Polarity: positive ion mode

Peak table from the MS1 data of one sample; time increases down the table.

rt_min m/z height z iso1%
3.21 503.538 1.1e4 2 69
3.21 271.114 5.4e3 - -
3.21 430.243 5.4e3 - -
3.21 548.791 4.6e3 2 66
3.22 619.340 4.7e3 - -
3.22 504.291 3.2e3 - -
3.22 565.797 5.3e3 2 82
3.22 952.456 3.6e3 - -
3.23 565.807 5.2e3 - -
3.23 561.292 4.1e3 - -
3.23 829.443 5.6e3 2 92
3.24 843.610 2.9e3 - -
3.24 641.370 3.7e3 2 86
3.24 843.411 3.1e3 - -
3.25 645.594 4.9e3 2 42
3.25 256.954 3.3e3 - -
3.25 580.309 8.0e3 2 56
3.25 236.999 5.7e3 - -
3.26 622.346 4.8e3 - -
3.26 900.830 6.0e3 - -
3.26 900.629 4.5e3 - -
3.27 932.251 8.8e3 - -
3.27 932.046 8.6e3 - -
3.27 931.848 6.9e3 - -
3.27 932.453 6.7e3 - -
3.27 567.293 5.2e3 2 59
3.27 901.027 5.1e3 - -
3.27 901.223 5.0e3 - -
3.27 761.606 4.5e3 - -
3.27 932.650 4.3e3 - -
3.27 203.063 1.1e4 - -
3.27 666.350 8.0e3 1 35
3.27 666.842 6.1e3 2 46
3.27 738.898 4.5e3 1 49
3.27 278.024 3.2e3 - -
3.27 457.221 3.1e3 - -
3.28 272.933 8.6e3 - -
3.28 591.529 7.7e3 - -
3.28 739.155 7.4e3 2 60
3.28 591.732 7.0e3 - -
3.28 591.322 5.1e3 - -
3.28 553.529 4.9e3 2 96
3.28 740.701 3.0e3 3 109
3.28 739.402 6.8e3 - -
3.28 553.784 6.7e3 - -
3.28 738.910 5.0e3 - -
3.28 167.549 5.0e3 - -
3.28 149.046 3.2e3 - -
3.29 144.982 2.9e3 - -
3.30 299.110 2.0e4 1 12
3.30 147.038 4.3e3 - -
3.31 406.653 1.2e4 - -
3.31 736.379 1.1e4 2 83
3.31 700.857 6.9e3 2 75
3.31 315.078 4.4e3 - -
3.31 425.624 3.3e3 - -
3.31 504.240 3.7e3 - -
3.31 774.340 3.4e3 - -
3.31 701.870 2.9e3 - -
3.32 952.975 4.0e3 - -
3.32 766.700 9.7e3 - -
3.32 797.974 4.7e3 - -
3.32 780.066 4.6e3 - -
3.32 852.329 3.6e3 - -
3.32 247.086 3.0e3 - -
3.33 857.474 1.9e4 - -
3.33 857.573 1.8e4 - -
3.33 987.724 1.5e4 - -
3.33 185.114 1.4e4 - -
3.33 987.473 1.3e4 2 87
3.33 840.838 1.1e4 2 80
3.33 766.857 9.2e3 - -
3.33 859.806 8.5e3 2 90
3.33 952.851 8.3e3 - -
3.33 988.226 7.3e3 - -
3.33 712.298 5.6e3 - -
3.33 905.923 5.5e3 - -
3.33 767.010 5.3e3 - -
3.33 798.173 4.1e3 - -
3.33 953.074 4.0e3 - -
3.33 996.405 4.0e3 - -
3.33 578.278 3.8e3 - -
3.33 797.779 3.4e3 - -
3.33 452.938 3.4e3 3 66
3.33 586.191 3.2e3 - -
3.33 779.523 2.1e4 - -
3.33 769.151 2.0e4 - -
3.33 779.704 2.0e4 - -
3.33 845.967 1.4e4 - -
3.33 857.677 1.3e4 - -
3.33 952.523 1.2e4 - -
3.33 659.828 8.6e3 - -
3.33 757.713 8.3e3 3 157
3.33 939.848 6.8e3 - -
3.33 939.734 6.2e3 3 92
3.33 952.966 5.1e3 - -
3.33 614.838 3.2e3 - -
3.34 857.369 1.8e4 - -
3.34 846.171 1.2e4 - -
3.34 846.372 5.6e3 - -
3.34 857.871 5.0e3 - -
3.34 952.743 1.0e4 - -
3.34 672.346 7.1e3 2 71
3.34 664.744 4.0e3 - -
3.35 461.217 3.3e3 3 77
3.35 779.614 1.7e4 - -
3.35 255.942 1.3e4 - -
3.35 465.552 3.7e3 - -
3.36 846.068 1.5e4 - -
3.36 255.945 1.4e4 - -
3.36 678.849 1.2e4 2 76
3.36 939.962 8.3e3 - -
3.36 940.184 6.2e3 - -
3.36 256.954 3.4e3 - -
3.36 690.620 3.3e3 3 95
3.36 940.296 4.1e3 - -
3.36 779.974 4.0e3 - -
3.36 769.702 3.8e3 - -
3.36 703.269 3.8e3 3 99
3.36 734.700 3.2e3 3 144
3.36 236.073 3.1e3 - -
3.36 833.755 2.9e3 3 93
3.37 594.549 7.1e3 2 42
3.37 940.064 6.8e3 - -
3.37 594.290 6.1e3 - -
3.37 257.135 4.3e3 - -
3.37 272.936 8.5e3 - -
3.37 594.300 5.8e3 2 98
3.37 942.389 3.9e3 2 93
3.38 278.024 3.4e3 - -
3.38 324.177 3.0e3 - -
3.38 566.563 5.8e3 - -
3.38 566.311 4.9e3 2 102
3.38 341.132 4.1e3 - -
3.39 933.173 8.9e3 - -
3.39 218.151 6.1e3 - -
3.39 274.202 3.7e3 - -
3.39 528.055 2.8e3 - -
3.39 932.942 1.3e4 - -
3.39 830.666 6.4e3 - -
3.39 881.442 6.0e3 - -
3.39 922.618 5.0e3 - -
3.39 236.070 2.9e3 - -
3.40 881.335 7.6e3 - -
3.40 830.355 7.4e3 - -
3.40 922.395 5.7e3 3 84
3.40 427.676 3.6e3 - -
3.40 922.839 3.5e3 - -
3.41 933.058 1.4e4 - -
3.41 273.955 4.9e3 - -
3.41 755.240 4.6e3 - -
3.41 268.083 3.9e3 - -
3.41 809.916 3.5e3 2 96
3.41 991.250 1.8e4 - -
3.41 933.360 5.4e3 - -
3.41 922.506 4.9e3 - -
3.41 969.125 3.6e3 3 162
3.42 991.377 1.6e4 - -
3.42 991.063 1.0e4 - -
3.42 881.167 8.1e3 - -
3.42 177.949 5.2e3 - -
3.42 834.894 3.4e3 - -
3.42 249.918 3.0e3 - -
3.43 203.063 1.6e4 1 16
3.43 838.423 5.1e3 2 97
3.43 991.687 3.4e3 - -
3.44 873.937 1.1e4 2 83
3.44 272.933 8.5e3 - -
3.44 595.618 4.7e3 3 98
3.44 446.962 3.9e3 - -
3.44 447.214 3.7e3 - -
3.44 707.951 7.0e3 3 111
3.45 218.148 6.1e3 - -
3.45 257.975 4.4e3 - -
3.45 278.024 2.9e3 - -
3.45 603.291 1.4e4 1 32
3.45 788.426 3.2e3 - -
3.46 413.695 5.1e3 - -
3.46 241.979 3.1e3 - -
3.47 257.979 4.7e3 - -
3.47 720.685 3.6e3 2 79
3.47 255.945 1.4e4 - -
3.47 272.936 9.2e3 - -
3.47 273.951 4.8e3 - -
3.47 147.034 4.5e3 - -
3.48 304.247 1.1e4 - -
3.48 218.151 6.8e3 - -
3.48 147.037 4.8e3 - -
3.48 229.139 4.7e3 - -
3.49 184.002 1.5e4 - -
3.49 168.024 5.0e3 - -
3.49 229.143 5.0e3 - -
3.49 123.040 1.4e4 - -
3.50 331.207 9.5e3 - -
3.50 730.843 3.4e3 - -
3.50 278.024 3.1e3 - -
3.51 98.985 5.1e3 - -
3.52 316.055 1.7e4 - -
3.52 318.879 1.3e4 - -
3.52 273.955 9.0e3 - -
